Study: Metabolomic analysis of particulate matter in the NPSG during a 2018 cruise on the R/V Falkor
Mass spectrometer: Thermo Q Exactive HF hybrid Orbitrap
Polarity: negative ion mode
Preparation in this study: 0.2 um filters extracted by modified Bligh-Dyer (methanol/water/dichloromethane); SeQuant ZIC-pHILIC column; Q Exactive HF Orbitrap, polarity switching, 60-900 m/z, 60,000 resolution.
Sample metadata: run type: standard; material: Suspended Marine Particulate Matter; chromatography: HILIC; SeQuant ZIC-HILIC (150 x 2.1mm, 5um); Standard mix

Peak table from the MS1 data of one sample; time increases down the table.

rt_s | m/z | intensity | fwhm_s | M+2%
985 | 159.067 | 4.1e5 | 6 | -
985 | 157.051 | 4.1e5 | 6 | -
985 | 121.040 | 3.9e5 | 5 | -
985 | 133.051 | 3.7e5 | 5 | -
985 | 82.040 | 3.6e5 | 4 | -
985 | 162.067 | 3.3e5 | 7 | -
985 | 147.067 | 3.3e5 | 13 | -
985 | 111.055 | 3.3e5 | 5 | -
985 | 186.078 | 3.3e5 | 5 | -
985 | 108.019 | 3.0e5 | 11 | -
985 | 189.078 | 2.5e5 | 16 | -
985 | 146.072 | 2.5e5 | 13 | -
985 | 97.040 | 2.4e5 | 20 | -
985 | 166.061 | 2.0e5 | 18 | -
985 | 99.019 | 1.9e5 | 18 | -
985 | 134.071 | 1.7e5 | 6 | -
985 | 150.030 | 1.7e5 | 41 | -
985 | 116.024 | 1.6e5 | 15 | -
985 | 152.046 | 1.5e5 | 16 | -
985 | 161.082 | 1.3e5 | 19 | -
985 | 139.050 | 1.3e5 | 8 | -
985 | 215.093 | 1.1e5 | 19 | -
985 | 203.093 | 1.1e5 | 27 | -
986 | 175.062 | 3.8e5 | 5 | -
986 | 173.046 | 2.6e5 | 5 | -
986 | 201.078 | 2.4e5 | 7 | -
986 | 174.067 | 1.4e5 | 23 | -
988 | 61.115 | 6.4e5 | 18 | -
988 | 60.870 | 6.0e5 | 10 | -
988 | 157.015 | 1.7e5 | 125 | -
988 | 61.010 | 1.5e5 | 6 | -
989 | 61.998 | 1.7e5 | 7 | -
990 | 61.002 | 4.7e5 | 9 | -
991 | 66.009 | 5.3e5 | 9 | -
991 | 164.046 | 1.7e5 | 15 | -
991 | 152.045 | 1.5e5 | 7 | -
991 | 185.082 | 1.3e5 | 33 | -
992 | 120.056 | 6.3e5 | 15 | -
992 | 131.035 | 5.0e5 | 8 | -
992 | 216.089 | 2.3e5 | 6 | -
992 | 177.077 | 2.2e5 | 10 | -
992 | 119.024 | 2.2e5 | 42 | -
992 | 146.035 | 2.1e5 | 42 | -
992 | 133.040 | 1.7e5 | 8 | -
992 | 135.055 | 1.6e5 | 19 | -
992 | 135.970 | 1.3e5 | 47 | -
992 | 178.062 | 1.2e5 | 17 | -
992 | 210.078 | 1.0e5 | 5 | -
993 | 97.040 | 1.9e5 | 27 | -
994 | 202.073 | 1.6e5 | 16 | -
994 | 89.013 | 1.2e5 | 8 | -
994 | 191.057 | 1.2e5 | 6 | -
994 | 210.059 | 9.9e4 | 12 | -
995 | 123.901 | 2.0e5 | 71 | -
995 | 96.969 | 1.3e5 | 101 | -
996 | 145.051 | 7.4e5 | 8 | -
996 | 61.017 | 5.0e5 | 7 | -
996 | 61.027 | 3.1e5 | 25 | -
996 | 101.060 | 1.8e5 | 29 | -
996 | 60.974 | 1.7e5 | 26 | -
996 | 96.056 | 1.5e5 | 6 | -
996 | 249.970 | 1.3e5 | 58 | -
996 | 188.057 | 1.1e5 | 27 | -
996 | 149.962 | 1.0e5 | 11 | -
997 | 159.067 | 3.7e5 | 15 | -
997 | 227.272 | 2.0e5 | 17 | -
997 | 61.009 | 1.9e5 | 12 | -
997 | 96.008 | 1.4e5 | 20 | -
997 | 190.073 | 1.3e5 | 20 | -
998 | 129.091 | 1.5e5 | 77 | -
998 | 198.956 | 1.0e5 | 10 | -
999 | 76.969 | 1.2e5 | 16 | -
999 | 166.054 | 1.1e5 | 13 | -
999 | 156.942 | 1.1e5 | 4 | -
1000 | 105.935 | 1.3e5 | 49 | -
1001 | 186.078 | 3.7e5 | 6 | -
1001 | 125.035 | 3.5e5 | 15 | -
1001 | 152.046 | 2.5e5 | 11 | -
1001 | 84.008 | 1.5e5 | 60 | -
1001 | 201.077 | 1.5e5 | 10 | -
1001 | 164.046 | 1.4e5 | 9 | -
1001 | 215.093 | 1.2e5 | 10 | -
1001 | 174.940 | 1.2e5 | 10 | -
1002 | 61.001 | 8.2e5 | 4 | -
1002 | 82.029 | 6.0e5 | 10 | -
1002 | 75.008 | 2.0e5 | 19 | -
1003 | 191.975 | 2.9e5 | 66 | -
1003 | 150.959 | 1.0e5 | 27 | -
1003 | 165.077 | 1.0e5 | 26 | -
1004 | 69.008 | 1.5e5 | 8 | -
1004 | 85.028 | 1.2e5 | 15 | -
1005 | 60.870 | 5.3e5 | 13 | -
1006 | 61.017 | 5.5e5 | 5 | -
1006 | 96.056 | 1.2e5 | 8 | -
1007 | 134.071 | 1.5e5 | 14 | -
1007 | 113.035 | 1.4e5 | 19 | -
1008 | 61.027 | 3.2e5 | 14 | -
1009 | 203.093 | 1.2e5 | 5 | -
1009 | 161.082 | 1.1e5 | 18 | -
1010 | 61.036 | 1.9e5 | 20 | -
1011 | 145.097 | 2.9e5 | 18 | -
1012 | 60.957 | 2.3e5 | 9 | -
1012 | 61.009 | 1.6e5 | 17 | -
1013 | 61.017 | 4.2e5 | 10 | -
1015 | 127.039 | 1.4e5 | 15 | -
1015 | 158.008 | 1.1e5 | 29 | -
1017 | 61.001 | 7.9e5 | 7 | -
1017 | 116.933 | 1.6e5 | 52 | -
1017 | 311.898 | 1.2e5 | 4 | -
1018 | 85.028 | 1.4e5 | 32 | -
1019 | 87.044 | 2.7e5 | 61 | -
1019 | 149.962 | 1.0e5 | 7 | -
1021 | 130.040 | 7.5e5 | 10 | -
1021 | 171.067 | 7.2e5 | 9 | -
1021 | 147.067 | 4.5e5 | 10 | -
1021 | 107.043 | 4.3e5 | 7 | -
1021 | 119.024 | 4.2e5 | 8 | -
1021 | 177.077 | 4.2e5 | 7 | -
1021 | 202.073 | 4.0e5 | 7 | -
1021 | 160.051 | 4.0e5 | 10 | -
1021 | 144.056 | 3.7e5 | 9 | -
1021 | 201.078 | 2.9e5 | 9 | -
1021 | 185.082 | 2.9e5 | 6 | -
1021 | 134.071 | 2.3e5 | 6 | -
1021 | 203.093 | 2.3e5 | 6 | -
1021 | 96.056 | 2.3e5 | 6 | -
1021 | 228.089 | 2.2e5 | 10 | -
1021 | 193.073 | 2.2e5 | 7 | -
1021 | 94.029 | 2.2e5 | 9 | -
1021 | 213.089 | 2.1e5 | 6 | -
1021 | 178.062 | 2.0e5 | 5 | -
1021 | 191.057 | 1.9e5 | 12 | -
1021 | 161.082 | 1.7e5 | 17 | -
1021 | 210.078 | 1.7e5 | 14 | -
1021 | 215.093 | 1.6e5 | 15 | -
1021 | 219.088 | 1.4e5 | 5 | -
1021 | 100.003 | 1.2e5 | 6 | -
1021 | 169.051 | 1.0e5 | 7 | -
1023 | 86.024 | 5.5e5 | 7 | -
1023 | 114.019 | 3.3e5 | 5 | -
1023 | 96.008 | 2.0e5 | 9 | -
1023 | 60.974 | 1.6e5 | 17 | -
1023 | 104.024 | 1.3e5 | 10 | -
1024 | 121.051 | 8.0e5 | 10 | -
1024 | 81.045 | 7.7e5 | 7 | -
1024 | 175.062 | 7.3e5 | 8 | -
1024 | 65.997 | 7.1e5 | 6 | -
1024 | 157.051 | 6.8e5 | 13 | -
1024 | 107.024 | 6.5e5 | 8 | -
1024 | 133.051 | 6.5e5 | 7 | -
1024 | 159.067 | 6.2e5 | 7 | -
1024 | 123.055 | 6.0e5 | 8 | -
1024 | 150.066 | 5.7e5 | 6 | -
1024 | 162.066 | 5.7e5 | 8 | -
1024 | 124.051 | 5.3e5 | 9 | -
1024 | 110.035 | 5.2e5 | 9 | -
1024 | 108.019 | 5.1e5 | 7 | -
1024 | 93.008 | 4.9e5 | 4 | -
1024 | 189.078 | 4.9e5 | 9 | -
1024 | 187.062 | 4.7e5 | 8 | -
1024 | 186.078 | 4.7e5 | 9 | -
1024 | 90.009 | 4.7e5 | 8 | -
1024 | 60.967 | 4.2e5 | 7 | -
1024 | 111.055 | 3.9e5 | 9 | -
1024 | 111.019 | 3.9e5 | 7 | -
1024 | 98.024 | 3.7e5 | 6 | -
1024 | 137.035 | 3.6e5 | 8 | -
1024 | 97.040 | 3.6e5 | 4 | -
1024 | 125.035 | 3.6e5 | 8 | -
1024 | 172.062 | 3.3e5 | 8 | -
1024 | 99.019 | 3.0e5 | 7 | -
1024 | 133.040 | 2.9e5 | 14 | -
1024 | 164.046 | 2.9e5 | 8 | -
1024 | 150.030 | 2.7e5 | 8 | -
1024 | 123.019 | 2.5e5 | 12 | -
1024 | 158.046 | 2.4e5 | 5 | -
1024 | 113.035 | 2.2e5 | 6 | -
1024 | 135.030 | 2.2e5 | 6 | -
1024 | 198.078 | 2.1e5 | 15 | -
1024 | 139.050 | 2.0e5 | 7 | -
1024 | 84.019 | 2.0e5 | 10 | -
1024 | 135.055 | 1.9e5 | 12 | -
1024 | 174.940 | 1.7e5 | 14 | -
1024 | 184.062 | 1.7e5 | 8 | -
1024 | 89.013 | 1.5e5 | 12 | -
1024 | 179.057 | 1.4e5 | 8 | -
1025 | 118.040 | 7.0e5 | 7 | -
1025 | 95.024 | 6.4e5 | 7 | -
1025 | 82.040 | 6.2e5 | 8 | -
1025 | 121.040 | 4.7e5 | 9 | -
1025 | 149.046 | 4.6e5 | 9 | -
1025 | 161.046 | 3.9e5 | 10 | -
1025 | 138.066 | 3.7e5 | 10 | -
1025 | 173.046 | 3.6e5 | 7 | -
1025 | 146.035 | 3.3e5 | 9 | -
1025 | 138.030 | 3.0e5 | 6 | -
1025 | 173.083 | 2.9e5 | 8 | -
1025 | 61.027 | 2.8e5 | 38 | -
1025 | 69.008 | 2.7e5 | 10 | -
1025 | 216.089 | 2.5e5 | 12 | -
1025 | 76.003 | 2.5e5 | 5 | -
1025 | 190.073 | 2.4e5 | 12 | -
1025 | 140.046 | 2.1e5 | 12 | -
1025 | 205.072 | 2.0e5 | 16 | -
1025 | 110.024 | 1.7e5 | 12 | -
1025 | 100.039 | 1.7e5 | 9 | -
1025 | 174.067 | 1.5e5 | 13 | -
1025 | 112.039 | 1.5e5 | 9 | -
1025 | 183.067 | 1.4e5 | 15 | -
1025 | 147.030 | 1.4e5 | 13 | -
1025 | 243.100 | 1.1e5 | 5 | -
1027 | 76.969 | 1.3e5 | 23 | -
1028 | 60.870 | 6.7e5 | 7 | -
1029 | 134.981 | 6.3e5 | 140 | -
1029 | 61.017 | 4.8e5 | 11 | -
1029 | 206.952 | 2.8e5 | 59 | -
1029 | 227.276 | 1.7e5 | 8 | -
1029 | 220.944 | 1.7e5 | 7 | -
1030 | 133.984 | 6.1e5 | 225 | -
1030 | 60.967 | 5.2e5 | 10 | -
1030 | 171.138 | 1.2e5 | 39 | -
1030 | 277.130 | 1.2e5 | 11 | -
1030 | 105.959 | 1.1e5 | 18 | -
1032 | 115.039 | 1.8e5 | 13 | -
1032 | 114.019 | 1.1e5 | 15 | -
1033 | 214.080 | 1.7e5 | 19 | -
1034 | 61.002 | 7.1e5 | 7 | -
1034 | 60.974 | 1.5e5 | 19 | -
1034 | 146.024 | 1.3e5 | 16 | -
1034 | 233.191 | 1.1e5 | 8 | -
1035 | 60.979 | 1.3e5 | 15 | -
1038 | 226.054 | 1.3e5 | 11 | -
1038 | 96.056 | 1.1e5 | 7 | -
1041 | 60.870 | 5.4e5 | 12 | -
1042 | 66.009 | 7.3e5 | 7 | -
1042 | 82.029 | 6.8e5 | 10 | -
1042 | 108.019 | 5.8e5 | 6 | -
1042 | 130.040 | 5.6e5 | 5 | -
1042 | 82.040 | 5.0e5 | 8 | -
1042 | 175.062 | 4.8e5 | 6 | -
1042 | 110.035 | 4.5e5 | 5 | -
1042 | 149.046 | 3.8e5 | 5 | -
1042 | 189.078 | 3.6e5 | 6 | -
1042 | 186.078 | 3.4e5 | 10 | -
1042 | 111.055 | 3.3e5 | 6 | -
1042 | 173.082 | 2.4e5 | 6 | -
1042 | 116.024 | 2.3e5 | 10 | -
1042 | 172.062 | 2.1e5 | 9 | -
1042 | 138.030 | 2.1e5 | 9 | -
1042 | 123.019 | 2.0e5 | 14 | -
1042 | 94.004 | 2.0e5 | 7 | -
1042 | 140.046 | 1.9e5 | 5 | -
1042 | 191.057 | 1.8e5 | 13 | -
1042 | 150.030 | 1.6e5 | 10 | -
1042 | 135.055 | 1.5e5 | 9 | -
1042 | 165.077 | 1.5e5 | 8 | -
1042 | 210.078 | 1.3e5 | 9 | -
1042 | 188.058 | 1.2e5 | 10 | -
1043 | 146.024 | 1.0e5 | 5 | -
1043 | 61.001 | 8.1e5 | 6 | -
1044 | 61.017 | 4.7e5 | 7 | -
1044 | 61.010 | 1.7e5 | 29 | -
1044 | 139.050 | 1.3e5 | 7 | -
1045 | 60.967 | 4.2e5 | 23 | -
1045 | 131.082 | 2.4e5 | 19 | -
1047 | 60.957 | 2.9e5 | 32 | -
1047 | 94.963 | 1.1e5 | 7 | -
1049 | 60.870 | 6.0e5 | 9 | -
1049 | 99.044 | 1.3e5 | 71 | -
1051 | 173.104 | 7.6e5 | 22 | -
1053 | 249.970 | 1.2e5 | 21 | -
1053 | 259.119 | 1.1e5 | 8 | -
1054 | 108.019 | 3.6e5 | 6 | -
1054 | 138.030 | 2.2e5 | 5 | -
1054 | 134.071 | 1.9e5 | 6 | -
1054 | 139.050 | 1.5e5 | 6 | -
1054 | 135.030 | 1.4e5 | 22 | -
1054 | 105.935 | 1.0e5 | 13 | -
1054 | 311.898 | 1.1e5 | 13 | -
1055 | 143.070 | 1.2e5 | 50 | -
1055 | 129.091 | 1.2e5 | 38 | -
1056 | 85.028 | 1.1e5 | 7 | -
1056 | 262.414 | 1.1e5 | 9 | -
1056 | 174.940 | 1.0e5 | 6 | -
1057 | 61.009 | 1.7e5 | 9 | -
1058 | 66.009 | 5.5e5 | 16 | -
1058 | 65.997 | 4.8e5 | 14 | -
1058 | 173.082 | 2.4e5 | 28 | -
1058 | 123.019 | 1.7e5 | 41 | -
1058 | 94.029 | 1.5e5 | 16 | -
1058 | 137.046 | 1.3e5 | 7 | -
1058 | 84.019 | 1.3e5 | 16 | -
1058 | 127.050 | 1.1e5 | 9 | -
1059 | 227.270 | 1.7e5 | 9 | -
1059 | 210.059 | 1.4e5 | 93 | -
1059 | 166.054 | 1.2e5 | 6 | -
1060 | 60.869 | 4.0e5 | 6 | -
1060 | 135.970 | 1.3e5 | 37 | -
1061 | 198.956 | 1.2e5 | 38 | -
1061 | 146.024 | 1.2e5 | 27 | -
1061 | 161.082 | 1.1e5 | 25 | -
1063 | 175.062 | 4.9e5 | 16 | -
1063 | 191.057 | 1.9e5 | 15 | -
1063 | 140.046 | 1.9e5 | 9 | -
1063 | 110.024 | 1.4e5 | 6 | -
1063 | 111.936 | 1.2e5 | 17 | -
1063 | 156.942 | 1.1e5 | 30 | -
1064 | 107.043 | 3.9e5 | 11 | -
1064 | 190.073 | 1.6e5 | 32 | -
1064 | 130.040 | 5.9e5 | 10 | -
1064 | 118.040 | 5.4e5 | 7 | -
1064 | 157.051 | 4.8e5 | 8 | -
1064 | 171.067 | 4.7e5 | 5 | -
1064 | 96.055 | 1.9e5 | 13 | -
1064 | 89.013 | 1.4e5 | 12 | -
1064 | 210.078 | 1.3e5 | 24 | -
1064 | 133.059 | 1.1e5 | 20 | -
1065 | 227.274 | 2.0e5 | 27 | -
1065 | 119.060 | 1.2e5 | 8 | -
1065 | 85.028 | 1.2e5 | 7 | -
1066 | 61.017 | 5.2e5 | 12 | -
1066 | 258.944 | 1.1e5 | 9 | -
1067 | 105.935 | 1.1e5 | 13 | -
1068 | 61.002 | 2.4e5 | 7 | -
1068 | 60.974 | 1.7e5 | 17 | -
1068 | 226.054 | 1.1e5 | 17 | -
1068 | 238.892 | 1.0e5 | 6 | -
1069 | 311.897 | 1.8e5 | 11 | -
1069 | 205.072 | 1.7e5 | 11 | -
1069 | 213.073 | 1.5e5 | 21 | -
1070 | 135.982 | 1.1e5 | 11 | -
1072 | 189.078 | 3.6e5 | 12 | -
1072 | 160.051 | 2.5e5 | 10 | -
1072 | 178.062 | 1.6e5 | 6 | -
1072 | 158.046 | 1.5e5 | 6 | -
1072 | 193.073 | 1.2e5 | 16 | -
1072 | 142.040 | 1.1e5 | 14 | -
1072 | 188.057 | 1.0e5 | 16 | -
1073 | 162.066 | 3.4e5 | 17 | -
1073 | 89.013 | 1.7e5 | 15 | -
1073 | 110.043 | 1.6e5 | 15 | -
1073 | 76.003 | 1.6e5 | 6 | -
1073 | 214.080 | 1.3e5 | 67 | -
1073 | 104.024 | 1.3e5 | 12 | -
1074 | 89.023 | 1.3e5 | 61 | -
1075 | 131.035 | 5.8e5 | 12 | -
1075 | 60.870 | 5.6e5 | 28 | -
1075 | 60.967 | 5.1e5 | 17 | -
1075 | 133.051 | 4.5e5 | 25 | -
1075 | 61.009 | 2.3e5 | 42 | -
1075 | 150.030 | 1.9e5 | 7 | -
1075 | 60.974 | 1.5e5 | 14 | -
1075 | 120.019 | 1.3e5 | 19 | -
1075 | 149.046 | 3.3e5 | 20 | -
1075 | 135.055 | 2.6e5 | 18 | -
1075 | 166.061 | 2.1e5 | 23 | -
1075 | 152.046 | 1.9e5 | 15 | -
1075 | 174.067 | 1.7e5 | 17 | -
1075 | 228.089 | 1.3e5 | 18 | -
1075 | 184.062 | 1.3e5 | 16 | -
1075 | 203.093 | 1.2e5 | 13 | -
1075 | 277.130 | 1.1e5 | 25 | -
1075 | 98.035 | 1.1e5 | 8 | -
1077 | 185.082 | 1.5e5 | 27 | -
1077 | 191.057 | 1.1e5 | 15 | -
1078 | 114.935 | 2.9e5 | 140 | -
1079 | 60.974 | 1.5e5 | 6 | -
1080 | 76.969 | 1.3e5 | 34 | -
1080 | 60.980 | 1.3e5 | 5 | -
1080 | 92.049 | 1.2e5 | 12 | -
1081 | 116.933 | 1.3e5 | 11 | -
1082 | 85.028 | 1.6e5 | 8 | -
1082 | 96.969 | 1.4e5 | 47 | -
1082 | 127.050 | 1.3e5 | 15 | -
1084 | 61.002 | 2.9e5 | 9 | -
1084 | 227.272 | 2.1e5 | 50 | -
1084 | 123.901 | 1.6e5 | 7 | -
1084 | 84.008 | 1.2e5 | 28 | -
1084 | 249.970 | 1.2e5 | 10 | -
1085 | 140.965 | 3.3e5 | 55 | -
1085 | 135.970 | 1.2e5 | 45 | -
1087 | 94.029 | 1.2e5 | 24 | -
1087 | 228.089 | 1.1e5 | 12 | -
1087 | 193.073 | 1.1e5 | 10 | -
1088 | 163.062 | 6.4e5 | 8 | -
1088 | 82.040 | 3.8e5 | 8 | -
1088 | 124.051 | 3.8e5 | 5 | -
1088 | 110.035 | 3.7e5 | 7 | -
1088 | 198.078 | 2.4e5 | 13 | -
1088 | 134.071 | 1.4e5 | 28 | -
1088 | 160.062 | 1.3e5 | 5 | -
1088 | 215.093 | 1.0e5 | 6 | -
1089 | 138.066 | 2.4e5 | 18 | -
1089 | 60.974 | 1.9e5 | 42 | -
1089 | 172.062 | 1.8e5 | 13 | -
1089 | 76.003 | 1.1e5 | 8 | -
1089 | 188.057 | 1.0e5 | 7 | -
1090 | 173.083 | 1.8e5 | 11 | -
1090 | 190.073 | 1.8e5 | 9 | -
1090 | 94.963 | 1.1e5 | 7 | -
